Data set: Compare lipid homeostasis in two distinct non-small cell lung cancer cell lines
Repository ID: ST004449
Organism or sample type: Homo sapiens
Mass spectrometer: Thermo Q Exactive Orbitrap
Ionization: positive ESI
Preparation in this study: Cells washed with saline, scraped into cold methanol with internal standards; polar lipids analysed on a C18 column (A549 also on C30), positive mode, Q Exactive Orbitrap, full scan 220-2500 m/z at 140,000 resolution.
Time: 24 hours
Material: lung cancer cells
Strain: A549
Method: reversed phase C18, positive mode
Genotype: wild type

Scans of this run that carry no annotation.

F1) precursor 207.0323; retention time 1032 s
60.0555 (87), 95.0854 (33), 102.9895 (35), 123.0919 (31), 149.0956 (38), 162.0577 (30), 207.0320 (100)

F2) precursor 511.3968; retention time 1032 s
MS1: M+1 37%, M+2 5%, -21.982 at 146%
50.4687 (58), 51.5900 (60), 52.8894 (61), 77.5027 (81), 82.6747 (78), 98.2453 (80), 106.3672 (85), 139.9859 (83), 173.6260 (100), 215.4996 (100), 216.4973 (84), 301.0464 (88), 382.9040 (86)

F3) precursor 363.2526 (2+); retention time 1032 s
53.3668 (1), 53.4134 (1), 57.0700 (95), 89.0597 (2), 89.1883 (2), 91.9981 (3), 99.1166 (4), 103.9502 (2), 110.1871 (2), 149.0231 (100), 167.0341 (3), 174.7244 (2), 178.7822 (2), 225.2521 (2), 347.2127 (2)

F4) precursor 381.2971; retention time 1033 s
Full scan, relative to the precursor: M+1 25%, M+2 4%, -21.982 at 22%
60.0326 (18), 215.2068 (20), 236.0455 (20), 320.1265 (23), 381.2935 (100)

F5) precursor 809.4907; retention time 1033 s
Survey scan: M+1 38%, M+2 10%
95.0854 (100), 144.1682 (59), 163.1944 (65), 326.8793 (59), 341.3801 (64), 795.2143 (78)

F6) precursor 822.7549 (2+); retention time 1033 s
57.0699 (63), 69.1923 (31), 73.5317 (27), 75.0243 (35), 79.0804 (31), 81.0697 (45), 83.0853 (60), 85.1008 (38), 95.0854 (85), 121.3721 (27), 147.6803 (33), 171.0154 (30), 211.3990 (34), 242.1414 (36), 465.0475 (42), 523.4714 (52), 549.4865 (100), 551.4982 (57), 577.5192 (44)

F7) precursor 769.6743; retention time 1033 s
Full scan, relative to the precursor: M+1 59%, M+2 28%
55.0194 (8), 61.9985 (8), 68.0745 (9), 68.0914 (8), 172.0035 (9), 179.8964 (10), 184.0733 (12), 197.0111 (21), 198.9902 (16), 208.9840 (10), 213.0058 (27), 214.9852 (44), 229.0009 (100), 247.0122 (15), 454.2330 (12), 577.7163 (10), 645.6116 (11), 678.1293 (13), 697.4178 (12), 769.6649 (28)

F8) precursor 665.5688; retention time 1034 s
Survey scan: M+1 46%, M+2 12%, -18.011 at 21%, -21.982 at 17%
56.9387 (15), 67.9448 (19), 91.9977 (39), 100.1117 (100), 185.8961 (19), 272.6989 (24), 340.8779 (20), 364.3575 (22), 366.3711 (30), 381.3820 (90), 383.3989 (66), 384.3249 (22), 420.4872 (20), 430.7805 (20), 534.4519 (29), 568.5290 (21), 575.6280 (22), 647.6442 (53)

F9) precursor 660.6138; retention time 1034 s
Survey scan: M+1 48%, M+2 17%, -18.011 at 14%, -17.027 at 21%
153.0027 (19), 155.0191 (22), 171.0135 (100), 178.8505 (4), 244.1308 (4), 255.0956 (4), 355.1938 (5), 391.3041 (33), 643.5863 (26)

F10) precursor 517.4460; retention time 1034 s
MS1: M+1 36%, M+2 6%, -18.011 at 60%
51.2373 (56), 52.2478 (60), 54.0679 (70), 74.1764 (68), 76.2493 (66), 91.9976 (73), 105.2990 (64), 123.0417 (100), 236.6653 (78)

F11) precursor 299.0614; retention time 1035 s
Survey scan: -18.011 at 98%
56.9588 (5), 58.9208 (5), 62.9816 (8), 73.0467 (12), 91.0570 (14), 92.8657 (6), 103.1353 (6), 135.0027 (10), 227.0411 (13), 268.9957 (20), 283.0478 (56), 285.0275 (100), 299.0625 (28)

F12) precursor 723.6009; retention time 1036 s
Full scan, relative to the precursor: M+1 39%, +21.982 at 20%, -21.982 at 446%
63.9460 (10), 73.8869 (12), 200.0981 (13), 284.8455 (12), 723.5985 (100)

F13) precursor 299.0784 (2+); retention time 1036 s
60.1725 (1), 62.9819 (1), 70.2560 (1), 73.0466 (2), 75.0850 (1), 103.1778 (1), 113.5747 (1), 152.9235 (2), 172.0255 (1), 227.0387 (2), 267.0173 (2), 268.9967 (3), 283.0491 (10), 285.0273 (21), 301.0585 (100)

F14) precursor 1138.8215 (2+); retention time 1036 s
167.0551 (15), 176.6594 (3), 215.4262 (4), 223.0628 (8), 225.0421 (31), 226.0424 (4), 227.0215 (10), 239.0947 (13), 246.3002 (4), 268.9773 (12), 281.0504 (11), 283.0280 (10), 285.0086 (90), 286.0091 (20), 287.0054 (6), 299.0608 (97), 300.0604 (27), 301.0599 (4), 303.0190 (8), 314.1075 (4), 342.9977 (5), 344.9773 (7), 355.0692 (100), 356.0717 (34), 357.0679 (12), 359.0273 (94), 360.0272 (29), 361.0255 (12), 371.0992 (9), 429.0873 (19), 430.0901 (8), 556.1793 (5), 620.3241 (5), 697.6217 (6), 899.7979 (5), 1208.7482 (6)

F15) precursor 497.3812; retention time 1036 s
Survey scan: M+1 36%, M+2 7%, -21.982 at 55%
167.0857 (34), 285.3105 (36), 470.2743 (38), 497.3787 (100)

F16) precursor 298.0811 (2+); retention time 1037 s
73.0465 (1), 91.0569 (2), 226.0423 (2), 266.0196 (1), 267.9982 (4), 282.0507 (10), 283.0292 (1), 284.0304 (16), 300.0614 (100)

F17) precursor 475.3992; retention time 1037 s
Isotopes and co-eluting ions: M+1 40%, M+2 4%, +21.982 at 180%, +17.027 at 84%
53.9583 (27), 64.9774 (50), 71.0626 (29), 171.0136 (100), 299.9048 (26), 340.8845 (32)

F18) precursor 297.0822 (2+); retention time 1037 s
73.0467 (2), 91.0571 (3), 225.0420 (3), 265.0186 (2), 266.9985 (3), 281.0502 (9), 283.0297 (19), 299.0609 (100)

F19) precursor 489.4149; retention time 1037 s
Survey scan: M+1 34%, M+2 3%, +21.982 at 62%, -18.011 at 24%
82.9145 (74), 318.3670 (94), 366.3053 (100), 386.0784 (98)

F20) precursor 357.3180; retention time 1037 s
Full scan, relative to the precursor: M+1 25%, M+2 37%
61.0104 (7), 75.0258 (3), 77.0052 (21), 79.0210 (8), 93.0362 (6), 95.0156 (100), 105.0361 (5), 108.0161 (3), 113.0261 (5), 117.0730 (6), 147.1012 (3), 209.0775 (4), 339.1299 (3)

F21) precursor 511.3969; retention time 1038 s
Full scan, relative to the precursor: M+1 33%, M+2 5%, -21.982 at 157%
105.0458 (89), 307.1436 (95), 348.1588 (94), 445.4757 (100)

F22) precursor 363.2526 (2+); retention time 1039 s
53.8904 (2), 57.0700 (100), 73.6094 (2), 76.2107 (2), 77.5660 (2), 85.9169 (2), 99.1165 (4), 126.4999 (2), 129.9296 (2), 130.4404 (2), 149.0230 (100), 210.6532 (2), 355.4118 (2)

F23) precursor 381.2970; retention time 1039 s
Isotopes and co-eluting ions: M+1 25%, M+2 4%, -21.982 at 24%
78.0410 (23), 111.9677 (19), 157.9420 (27), 169.0457 (22), 214.9857 (23), 268.2252 (23), 356.1125 (23), 381.2958 (100)

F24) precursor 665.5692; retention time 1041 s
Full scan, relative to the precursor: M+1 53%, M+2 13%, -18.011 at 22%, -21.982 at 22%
63.0387 (30), 64.8858 (26), 91.9979 (62), 100.1117 (99), 208.0040 (30), 250.1422 (31), 272.7510 (32), 301.1307 (35), 339.1929 (37), 366.3694 (41), 381.3819 (96), 383.3977 (100), 445.4203 (37), 489.4071 (38), 647.6412 (82), 665.5670 (70)

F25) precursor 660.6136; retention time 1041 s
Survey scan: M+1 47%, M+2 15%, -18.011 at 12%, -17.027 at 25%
91.9915 (10), 105.0899 (5), 117.0021 (4), 128.9149 (5), 142.0042 (4), 153.0029 (17), 155.0190 (21), 171.0137 (100), 174.9597 (4), 245.0430 (5), 353.8110 (5), 357.2273 (6), 391.3048 (26), 407.3019 (6), 432.0137 (5), 643.5803 (22)

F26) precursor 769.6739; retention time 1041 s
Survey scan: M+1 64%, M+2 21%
70.9316 (19), 92.0269 (22), 95.0856 (20), 113.0747 (19), 114.0017 (25), 198.9895 (27), 207.2604 (24), 213.0057 (42), 214.9863 (48), 228.2739 (22), 229.0007 (100), 250.0300 (21), 472.3524 (26), 531.8521 (24), 563.1157 (27), 769.6640 (48)

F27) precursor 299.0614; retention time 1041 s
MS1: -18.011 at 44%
59.9741 (4), 62.9816 (7), 73.0464 (9), 88.8980 (5), 91.0572 (17), 135.0027 (10), 207.2607 (5), 227.0406 (7), 257.2448 (5), 267.0152 (9), 268.9955 (15), 281.0578 (8), 283.0474 (49), 285.0271 (100), 299.0629 (30)

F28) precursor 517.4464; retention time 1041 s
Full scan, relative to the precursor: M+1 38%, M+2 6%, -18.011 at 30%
162.1755 (69), 173.9429 (71), 318.7906 (81), 510.7761 (100)

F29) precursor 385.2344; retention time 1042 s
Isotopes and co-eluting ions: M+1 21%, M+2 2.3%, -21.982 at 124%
50.0778 (4), 112.0405 (5), 123.0403 (6), 161.8004 (6), 182.8648 (6), 287.1259 (7), 324.3253 (25), 385.2329 (100)

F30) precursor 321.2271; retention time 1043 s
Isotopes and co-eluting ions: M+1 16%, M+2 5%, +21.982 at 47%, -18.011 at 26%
64.0849 (46), 80.9478 (90), 98.9839 (100), 145.9889 (42), 213.0902 (43)

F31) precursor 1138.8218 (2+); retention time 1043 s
165.9031 (5), 167.0550 (14), 199.5421 (6), 215.4182 (6), 217.3489 (5), 223.0443 (7), 223.0633 (16), 225.0418 (32), 266.9979 (10), 285.0085 (77), 286.0101 (16), 299.0609 (80), 300.0621 (13), 301.0578 (10), 303.0158 (7), 355.0692 (100), 356.0698 (31), 357.0675 (12), 359.0272 (77), 360.0274 (27), 361.0251 (14), 371.1006 (9), 429.0871 (19), 475.2459 (9), 489.4565 (8), 599.1080 (8), 678.8796 (8), 777.4252 (9), 922.1909 (8), 960.3934 (9), 1080.2295 (10), 1126.0229 (9)

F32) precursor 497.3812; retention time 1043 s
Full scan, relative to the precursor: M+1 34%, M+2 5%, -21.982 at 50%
60.3532 (39), 66.5839 (35), 74.8234 (34), 91.9918 (81), 92.1191 (40), 153.6430 (49), 355.5002 (44), 497.3761 (100)

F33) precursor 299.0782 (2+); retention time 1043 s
56.5705 (1), 62.9336 (1), 62.9817 (2), 70.9125 (1), 73.0467 (1), 80.9477 (1), 91.0572 (2), 95.0853 (2), 97.0645 (1), 118.8632 (1), 144.1108 (1), 206.5425 (1), 214.8932 (1), 218.9903 (1), 267.0183 (2), 268.9963 (3), 283.0481 (11), 285.0276 (19), 301.0587 (100)

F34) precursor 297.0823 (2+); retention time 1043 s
73.0466 (3), 91.0572 (3), 225.0422 (3), 265.0172 (2), 266.9984 (3), 281.0501 (10), 283.0298 (19), 299.0609 (100)

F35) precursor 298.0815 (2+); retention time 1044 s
73.0469 (1), 91.0569 (2), 226.0436 (2), 266.0198 (1), 267.9987 (3), 282.0508 (10), 283.0302 (1), 284.0303 (19), 300.0614 (100)

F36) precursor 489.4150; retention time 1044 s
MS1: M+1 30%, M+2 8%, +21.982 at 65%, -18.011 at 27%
133.9117 (73), 215.1590 (100), 286.2488 (77), 385.3315 (92)

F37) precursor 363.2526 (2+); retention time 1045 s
55.7293 (2), 57.0700 (92), 64.9231 (2), 66.9732 (2), 78.4814 (2), 97.8028 (2), 99.1167 (3), 149.0230 (100), 174.5097 (3), 206.1257 (2), 249.4573 (2), 272.4569 (3)

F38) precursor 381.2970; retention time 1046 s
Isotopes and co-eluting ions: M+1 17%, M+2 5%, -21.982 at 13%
107.0679 (80), 158.1128 (79), 214.9839 (100), 356.0184 (92)

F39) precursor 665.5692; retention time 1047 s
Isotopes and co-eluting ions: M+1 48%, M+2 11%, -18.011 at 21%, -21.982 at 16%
61.0612 (34), 100.1119 (70), 194.2461 (40), 377.7285 (42), 381.3827 (86), 383.3971 (100), 647.6427 (100)

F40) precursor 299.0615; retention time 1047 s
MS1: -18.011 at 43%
51.9799 (4), 56.9834 (5), 62.9815 (7), 73.0469 (5), 89.0427 (6), 91.0572 (11), 97.8665 (5), 121.1009 (8), 135.0022 (6), 267.0186 (11), 268.9962 (21), 283.0481 (39), 285.0272 (100), 299.0609 (18)
